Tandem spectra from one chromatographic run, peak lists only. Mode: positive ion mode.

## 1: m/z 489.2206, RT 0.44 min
strong (>30%): 195.0764 223.0708
medium (5-30%): 132.0664 213.0875 224.0735 232.1411 294.1448 322.1382
weak (<5%): 86.0590 153.1015 166.0502 179.0836 181.0936 196.0772

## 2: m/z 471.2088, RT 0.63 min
strong (>30%): 195.0759 223.0717
medium (5-30%): 132.0646 155.0799 173.0874 196.0772 224.0713 294.1492 322.1392
weak (<5%): 181.1036 231.1327 295.1480

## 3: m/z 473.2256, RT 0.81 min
strong (>30%): 195.0761 223.0719
medium (5-30%): 116.0698 196.0812 224.0720 232.1498 294.1487 322.1426
weak (<5%): 117.0695 157.0970 161.0701 166.0472 179.0827 213.0823

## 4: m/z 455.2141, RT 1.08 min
strong (>30%): 195.0764 223.0715
medium (5-30%): 116.0700 166.0484 196.0801 224.0751 294.1429
weak (<5%): 122.0594 161.0713 167.0823 213.0886 225.0759 232.1459 322.1363

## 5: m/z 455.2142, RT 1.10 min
strong (>30%): 195.0766 223.0714
medium (5-30%): 116.0696 196.0802 224.0751 294.1435 322.1384
weak (<5%): 161.0697 166.0505 167.0833 213.0890 225.0779 232.1436 295.1475

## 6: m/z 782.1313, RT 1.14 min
strong (>30%): 144.0804
medium (5-30%): 145.0823 161.1082 622.0338
weak (<5%): 623.0266

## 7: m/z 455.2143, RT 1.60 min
strong (>30%): 195.0758 223.0713
medium (5-30%): 116.0704 196.0789 224.0736 294.1483
weak (<5%): 120.0448 213.0906 295.1522 322.1421

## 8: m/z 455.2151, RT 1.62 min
strong (>30%): 195.0757 223.0717
medium (5-30%): 116.0693 140.0687 161.0703 196.0775 224.0767 294.1448 322.1392
weak (<5%): 166.0502

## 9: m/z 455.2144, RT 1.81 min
strong (>30%): 195.0768 223.0713
medium (5-30%): 116.0694 122.0603 196.0803 224.0745 294.1441 322.1425
weak (<5%): 133.0759 179.0815 213.0862 276.1330 295.1485 323.1425

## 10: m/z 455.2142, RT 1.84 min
strong (>30%): 195.0763 223.0714
medium (5-30%): 116.0702 196.0799 224.0754 294.1435 322.1398
weak (<5%): 122.0592 161.0701 166.0508 179.0840 213.0849 232.1466 323.1412

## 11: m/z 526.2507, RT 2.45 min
strong (>30%): 266.1148 294.1080 365.1819
medium (5-30%): 116.0707 177.0661 237.0875 248.1029 276.0942 284.1232 295.1099 347.1724 366.1841 393.1790 394.1776

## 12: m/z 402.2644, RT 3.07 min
strong (>30%): 402.2638
medium (5-30%): 86.0970 115.9607 116.0704 120.0824 133.9707 148.0024 195.1472
weak (<5%): 136.0764 255.1456

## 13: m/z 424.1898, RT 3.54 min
strong (>30%): 180.1019
medium (5-30%): 124.0750 181.1064 303.1696
weak (<5%): 86.0958 125.0793 301.1317 349.2069

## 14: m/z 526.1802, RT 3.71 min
strong (>30%): 485.1515 503.1624
medium (5-30%): 369.1722 387.1822 405.1932 423.2096 486.1544 504.1635 505.1617 521.1771
weak (<5%): 129.1035 375.1855 467.1485 487.1581

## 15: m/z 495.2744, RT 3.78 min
strong (>30%): 85.0274 126.0211 163.1496 370.2606 495.2724
medium (5-30%): 144.1012 162.1114 181.1578 227.1625 245.1712 283.1926 316.1608 369.2737 371.2622

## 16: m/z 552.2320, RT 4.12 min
strong (>30%): 552.2294
medium (5-30%): 534.2250
weak (<5%): 148.0016 411.2540 412.2556 469.1560 478.2616 489.1805 500.2395 501.2410 519.2639 536.2586

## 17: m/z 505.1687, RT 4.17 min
strong (>30%): 423.1150 441.1249 459.1356
medium (5-30%): 136.9208 343.1577 361.1667 379.1812 424.1158 442.1265 443.1261 460.1410 461.1374
weak (<5%): 362.1725 425.1165

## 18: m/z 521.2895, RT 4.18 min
strong (>30%): 359.1294 377.1419 423.1188 441.1262 459.1342
medium (5-30%): 325.1483 341.1241 357.1355 360.1358 361.1675 439.0911 442.1316 457.0941 460.1383

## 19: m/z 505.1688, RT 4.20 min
strong (>30%): 423.1140 441.1249 459.1377
medium (5-30%): 325.1515 343.1598 361.1704 362.1724 379.1832 424.1177 442.1327 443.1300 460.1371 461.1385 477.1465

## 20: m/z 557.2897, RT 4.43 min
strong (>30%): 554.2457 555.2499
medium (5-30%): 536.2348 537.2409
weak (<5%): 148.0031 413.2688 500.2169 501.2177 506.2324 518.2293 519.2359 520.2671 538.2417

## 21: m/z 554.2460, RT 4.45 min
strong (>30%): 554.2456
medium (5-30%): 536.2375
weak (<5%): 148.0023 413.2654 484.2459 500.2162 518.2234 519.2294 537.2394 538.2485

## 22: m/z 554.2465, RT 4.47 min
strong (>30%): 554.2457
medium (5-30%): 536.2357
weak (<5%): 148.0067 484.2513 500.2171 518.2319 519.2452 520.2744 537.2369 551.3589 552.2208

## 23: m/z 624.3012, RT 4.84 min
strong (>30%): 622.0290
medium (5-30%): 540.0070
weak (<5%): 331.9547 393.9703 413.9778 415.9748 455.9886 475.9948 477.9892 541.0082 558.0179

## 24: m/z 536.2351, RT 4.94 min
strong (>30%): 520.2365 533.3443 536.2339
medium (5-30%): 399.3249 502.2320 521.2435

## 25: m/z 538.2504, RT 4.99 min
strong (>30%): 538.2534
medium (5-30%): 502.2363 520.2435 521.2468
weak (<5%): 503.2317

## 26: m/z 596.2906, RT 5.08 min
strong (>30%): 594.2767 596.2952
medium (5-30%): 299.1397 576.2720 578.2863
weak (<5%): 303.1338

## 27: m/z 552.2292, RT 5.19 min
strong (>30%): 395.2254 413.2379 431.2465 493.1937 511.2047 512.2068 529.2143
medium (5-30%): 357.2786 396.2262 414.2405 494.1967 513.2031 530.2183 547.2273

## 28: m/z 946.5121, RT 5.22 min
strong (>30%): 357.2787
medium (5-30%): 339.2700 358.2832 375.2898 423.3629 424.3645 441.3751 442.3750 599.3965
weak (<5%): 203.1798 215.1777 217.1955 359.2882 405.3560

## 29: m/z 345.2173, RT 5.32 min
strong (>30%): 146.0597 284.2020 285.1974 345.2171
medium (5-30%): 147.0562 161.0710 162.0522 170.0609 172.0370 184.0749 187.0876 199.0834 219.0762 286.1990

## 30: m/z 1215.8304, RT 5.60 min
strong (>30%): 819.5073 820.5118 821.5192 822.5247
medium (5-30%): 435.2491 823.5135 824.5259 825.5264 826.5269
weak (<5%): 436.2557 827.5302 837.5143 838.5284 1212.8063

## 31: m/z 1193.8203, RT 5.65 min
strong (>30%): 413.2669
medium (5-30%): 414.2704 605.3963 605.8983 803.5431 804.5471
weak (<5%): 415.2727 431.2770 606.3997 805.5490

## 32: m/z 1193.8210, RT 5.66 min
strong (>30%): 413.2670
medium (5-30%): 414.2703 803.5425 804.5464
weak (<5%): 411.2510 415.2734 431.2773 605.3958 605.8997 805.5475

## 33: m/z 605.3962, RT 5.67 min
strong (>30%): 408.2427 408.7436 409.2495 426.2525 426.7549 427.2176 445.2268
medium (5-30%): 325.2528 371.2568 400.2456 409.7509 417.2487 418.2532 427.2527

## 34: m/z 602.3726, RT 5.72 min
strong (>30%): 408.2410 408.7434 417.2480 426.2526 426.7542 445.2259
medium (5-30%): 325.2521 353.2494 371.2596 409.2474 417.7506 427.2165 427.2565 428.2214

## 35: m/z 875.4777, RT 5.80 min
strong (>30%): 875.4766
weak (<5%): 679.3718

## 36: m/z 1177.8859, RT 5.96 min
strong (>30%): 357.2796
medium (5-30%): 339.2690 358.2831 375.2899 785.5925 786.5966
weak (<5%): 340.2724 359.2860 373.2745 376.2932 393.3002 767.5816 768.5854 787.6000

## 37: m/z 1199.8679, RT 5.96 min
strong (>30%): 415.2826
medium (5-30%): 413.2668 414.2704 416.2863 433.2932 807.5747 808.5777
weak (<5%): 357.2800 417.2895 434.2965 608.4191 608.9213 809.5812

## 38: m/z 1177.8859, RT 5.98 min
strong (>30%): 357.2795
medium (5-30%): 339.2689 358.2828 375.2898 785.5917 786.5950
weak (<5%): 340.2723 355.2639 359.2864 373.2743 376.2925 393.3001 767.5816 783.5773

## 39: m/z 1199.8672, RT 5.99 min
strong (>30%): 413.2670 415.2827
medium (5-30%): 414.2701 416.2860 433.2922 807.5725 808.5771
weak (<5%): 357.2789 417.2888 434.2964 805.5574 806.5568 809.5810

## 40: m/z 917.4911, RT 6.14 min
strong (>30%): 917.4854
medium (5-30%): 917.3845

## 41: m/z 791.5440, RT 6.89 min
strong (>30%): 415.2546 433.2618 451.2708 452.2782 791.5521
medium (5-30%): 397.2396 416.2531 434.2652 453.2727
weak (<5%): 383.3415

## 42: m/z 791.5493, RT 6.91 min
strong (>30%): 415.2529 433.2609 434.2646 451.2725 452.2781 791.5508
medium (5-30%): 359.3027 397.2408 416.2449 451.2035 453.2825

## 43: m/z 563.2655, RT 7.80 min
strong (>30%): 563.2660
medium (5-30%): 423.3695
weak (<5%): 561.4041

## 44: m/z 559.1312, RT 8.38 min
strong (>30%): 559.1308
medium (5-30%): 223.0626 225.0455 299.0628 301.0614 355.0706 356.0746 357.0665
weak (<5%): 224.0626 283.0478 285.0150 287.0079 300.0592 358.0685

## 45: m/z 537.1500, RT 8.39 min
strong (>30%): 223.0639 225.0428 285.0102 299.0608 355.0693 356.0719
medium (5-30%): 207.0338 224.0653 226.0444 267.0004 281.0498 300.0616 357.0668 371.1003

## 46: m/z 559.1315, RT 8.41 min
strong (>30%): 559.1308
medium (5-30%): 223.0635 225.0583 283.0480 301.0597 356.0729 357.0663
weak (<5%): 227.0397 267.0014 268.9966 285.0051 299.0624 355.0706 373.0947

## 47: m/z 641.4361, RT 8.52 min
strong (>30%): 311.2939 641.4330
medium (5-30%): 137.0067 283.2655 284.2653 312.2943 638.6076

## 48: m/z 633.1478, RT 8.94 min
strong (>30%): 633.1501
medium (5-30%): 223.0633 355.0684 356.0713 357.0675
weak (<5%): 225.0464 268.9984 285.0067 286.0103 287.0059 299.0634 301.0590 343.0151 358.0665

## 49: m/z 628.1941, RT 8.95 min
strong (>30%): 223.0639 299.0620 355.0698 356.0706
medium (5-30%): 224.0641 225.0446 267.0007 281.0526 285.0097 300.0634 357.0691 359.0284 371.1016 372.1015

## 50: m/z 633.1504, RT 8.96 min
strong (>30%): 633.1495
medium (5-30%): 223.0632 287.0085 299.0637 301.0569 355.0716 356.0713 357.0671
weak (<5%): 224.0639 225.0585 285.0104 358.0670 361.0250 373.0985

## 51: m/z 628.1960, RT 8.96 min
strong (>30%): 223.0634 285.0109 299.0621 355.0695 356.0702
medium (5-30%): 224.0652 225.0412 267.0004 281.0532 297.0826 341.0174 357.0677 359.0276 371.1011

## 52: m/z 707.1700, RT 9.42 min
strong (>30%): 707.1685
medium (5-30%): 223.0625 281.0520 356.0674 357.0680
weak (<5%): 211.0063 224.0651 225.0596 284.8130 299.0709 355.0714 358.0652 373.0959 431.0797

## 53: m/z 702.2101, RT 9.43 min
strong (>30%): 223.0638 299.0655 355.0704 356.0692 359.0300
medium (5-30%): 225.0420 281.0520 285.0095 300.0626 341.0172 357.0685 371.1017 429.0856 430.0884

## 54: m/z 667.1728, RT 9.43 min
strong (>30%): 149.0456 311.2953 341.0187 355.0723 359.0279
medium (5-30%): 73.0461 147.0647 167.0554 225.0433 239.0946 285.0096 360.0290 361.0309 429.0904

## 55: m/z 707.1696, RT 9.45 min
strong (>30%): 707.1690
medium (5-30%): 299.0622 355.0702 356.0701 357.0693 359.0287
weak (<5%): 73.0474 223.0651 225.0591 285.0101 301.0635 358.0696 361.0297 431.0877

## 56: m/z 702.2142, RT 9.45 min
strong (>30%): 223.0634 299.0618 355.0699 356.0698 359.0296 371.1010
medium (5-30%): 225.0462 266.9952 281.0504 285.0112 297.0831 341.0188 357.0676 429.0902

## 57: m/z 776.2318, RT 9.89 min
strong (>30%): 223.0631 299.0610 355.0700 356.0710 359.0281 371.1015
medium (5-30%): 267.0007 281.0514 285.0089 341.0197 357.0683 372.1028 429.0896 430.0870

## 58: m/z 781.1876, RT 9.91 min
strong (>30%): 781.1870
medium (5-30%): 223.0639 281.0524 285.0098 299.0621 301.0582 355.0705 356.0694 357.0684 358.0689 359.0279 361.0239 373.0970 431.0888

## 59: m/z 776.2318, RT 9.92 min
strong (>30%): 223.0633 299.0616 355.0696 356.0705 359.0281 371.1013
medium (5-30%): 281.0513 285.0090 297.0820 341.0172 357.0677 372.1008 429.0901 445.1203

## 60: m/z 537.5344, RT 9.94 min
strong (>30%): 282.2781
medium (5-30%): 256.2605 281.0522 281.2940 283.2818 285.0055 299.0613 299.3063 318.7824 336.8028 356.0697 363.7856 381.8022 499.2773

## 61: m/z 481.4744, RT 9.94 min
strong (>30%): 226.2178 282.2805
medium (5-30%): 225.2328 227.2164 243.2439 244.2436 254.2484 281.2963 283.2849 299.3067 300.3156 310.3156

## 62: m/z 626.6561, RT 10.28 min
strong (>30%): 623.0303 624.0338
medium (5-30%): 476.9963 477.9948 478.9991 541.0119 625.0345
weak (<5%): 190.9006 245.9391 355.0678 394.9583 414.9846 542.0131 560.0391

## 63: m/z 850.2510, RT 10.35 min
strong (>30%): 299.0621 355.0700 356.0699 371.1005
medium (5-30%): 149.0444 223.0635 281.0500 285.0096 341.0177 357.0683 359.0308 372.1013 429.0873 430.0901

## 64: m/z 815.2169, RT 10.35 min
strong (>30%): 239.0948 299.0616 355.0695
medium (5-30%): 149.0428 167.0549 221.0844 225.0413 281.0501 285.0103 300.0629 356.0684 357.0660 359.0286 415.0347

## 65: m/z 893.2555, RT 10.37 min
strong (>30%): 355.0697 356.0717
medium (5-30%): 221.0827 223.0639 239.0959 281.0516 285.0104 299.0612 357.0669 359.0280 371.1020 429.0881 430.0933 445.1182

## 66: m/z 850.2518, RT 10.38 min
strong (>30%): 299.0621 355.0701 356.0711 359.0287
medium (5-30%): 223.0635 281.0527 285.0103 341.0185 357.0678 360.0303 371.1022 372.1001 429.0880 430.0905

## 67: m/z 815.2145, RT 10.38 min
strong (>30%): 239.0943 299.0616 355.0702 356.0729
medium (5-30%): 149.0444 221.0836 225.0444 281.0522 285.0097 300.0626 344.9787 357.0672 359.0285 415.0363

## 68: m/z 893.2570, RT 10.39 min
strong (>30%): 355.0706
medium (5-30%): 149.0451 223.0650 239.0969 281.0512 299.0609 341.0165 356.0705 357.0674 359.0301 371.1006 372.0996 429.0871 430.0870

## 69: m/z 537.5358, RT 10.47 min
strong (>30%): 282.2795
medium (5-30%): 281.0495 281.2964 283.2833 299.0623 299.3052 300.0599 318.7911 336.8014 355.0689 363.7899 381.8003 408.7889 453.7840

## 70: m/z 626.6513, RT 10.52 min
strong (>30%): 623.0316 624.0320
medium (5-30%): 190.9022 478.9971 540.0048 541.0059 542.0105 559.0197 625.0349
weak (<5%): 331.9508 355.0716 456.9865 477.9923 622.0311

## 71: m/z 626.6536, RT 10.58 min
strong (>30%): 623.0302 624.0333
medium (5-30%): 477.0040 478.9933 479.9998 541.0098 542.0118 559.0271 622.0248 625.0393
weak (<5%): 285.0069 355.0691 414.9713 477.9920

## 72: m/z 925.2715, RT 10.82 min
strong (>30%): 299.0629 355.0707 356.0702 359.0293 371.1000 429.0897
medium (5-30%): 223.0643 281.0521 285.0093 357.0712 360.0273 372.1020 430.0893 445.1205

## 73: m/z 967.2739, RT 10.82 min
strong (>30%): 355.0711 356.0698 359.0288 371.0996 429.0894 430.0881
medium (5-30%): 223.0636 281.0508 285.0073 299.0615 341.0207 357.0678 372.1008 445.1200

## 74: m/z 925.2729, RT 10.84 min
strong (>30%): 299.0625 355.0703 356.0715 371.1023 429.0886
medium (5-30%): 223.0628 281.0487 285.0106 341.0180 357.0686 359.0279 372.1029 430.0910 445.1219

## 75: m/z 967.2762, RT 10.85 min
strong (>30%): 355.0692 359.0287 371.0989 429.0893
medium (5-30%): 223.0626 281.0507 299.0615 341.0178 356.0713 357.0677 415.0388 430.0894 431.0826 445.1211

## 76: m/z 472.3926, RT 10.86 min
strong (>30%): 164.0829 165.0905 430.3801 431.3840
medium (5-30%): 166.0950 205.1235
weak (<5%): 136.0871 167.0930 206.1227 207.1024 251.0484 318.7926 363.1685 432.3875

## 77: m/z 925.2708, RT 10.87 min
strong (>30%): 355.0699 356.0719 359.0282 371.0997
medium (5-30%): 223.0627 281.0513 299.0648 341.0142 357.0692 372.1013 429.0892 431.0863 445.1185 922.0134

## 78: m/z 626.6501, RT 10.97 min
strong (>30%): 623.0304 624.0322
medium (5-30%): 190.9017 355.0705 393.9703 477.9968 478.9914 540.0043 541.0059 559.0172 625.0374
weak (<5%): 223.0647 331.9531 622.0300

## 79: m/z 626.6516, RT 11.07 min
strong (>30%): 623.0309 624.0329
medium (5-30%): 190.9033 355.0753 393.9694 415.9717 457.9915 477.0073 477.9975 478.9885 541.0146 542.0005 622.0338 625.0397

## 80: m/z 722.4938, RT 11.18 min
strong (>30%): 495.2682 551.3290 607.3918 685.4355
medium (5-30%): 439.2013 496.2700 552.3331 608.3893 663.4534 664.4573 686.4413
weak (<5%): 553.3399 609.3930 665.4636

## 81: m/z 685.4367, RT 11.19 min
strong (>30%): 685.4363

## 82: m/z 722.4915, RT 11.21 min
strong (>30%): 495.2655 551.3289 607.3935 685.4353 686.4405
medium (5-30%): 439.2071 496.2679 552.3322 608.3949 663.4498 664.4567
weak (<5%): 497.2725 609.4040 665.4662

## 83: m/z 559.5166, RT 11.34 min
strong (>30%): 559.5170
medium (5-30%): 158.9642

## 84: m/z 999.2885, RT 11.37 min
strong (>30%): 299.0631 355.0701 356.0699 359.0287 371.0987 429.0902
medium (5-30%): 223.0632 281.0495 341.0157 357.0677 372.1049 373.0978 430.0901 445.1210

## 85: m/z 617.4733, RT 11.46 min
strong (>30%): 477.9865 540.0052 559.5178 560.5208
medium (5-30%): 331.9548 349.9629 393.9700 413.9819 415.9763 455.9889 475.9923 558.0148 561.5155 615.5842

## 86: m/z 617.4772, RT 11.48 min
strong (>30%): 540.0063 559.5178
medium (5-30%): 289.9446 393.9692 413.9761 415.9763 455.9860 457.9859 475.9912 477.9866 558.0186 560.5237 561.5243 615.5796

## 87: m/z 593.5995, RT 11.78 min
strong (>30%): 310.3113
medium (5-30%): 309.3253 311.3141 327.3390 328.3436 593.5915
weak (<5%): 90.9769 124.0836 184.8951 312.3227 590.4193

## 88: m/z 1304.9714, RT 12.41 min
strong (>30%): 701.9607 703.9580
medium (5-30%): 230.8878 683.9481 684.9533 685.9521 702.9609 704.9659 711.9543 713.9537 1304.9766
weak (<5%): 266.9098

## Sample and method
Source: Acinonyx jubatus
MS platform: maXis
Sample: health: healthy; time: day 18 of diet change; material: feces
Title: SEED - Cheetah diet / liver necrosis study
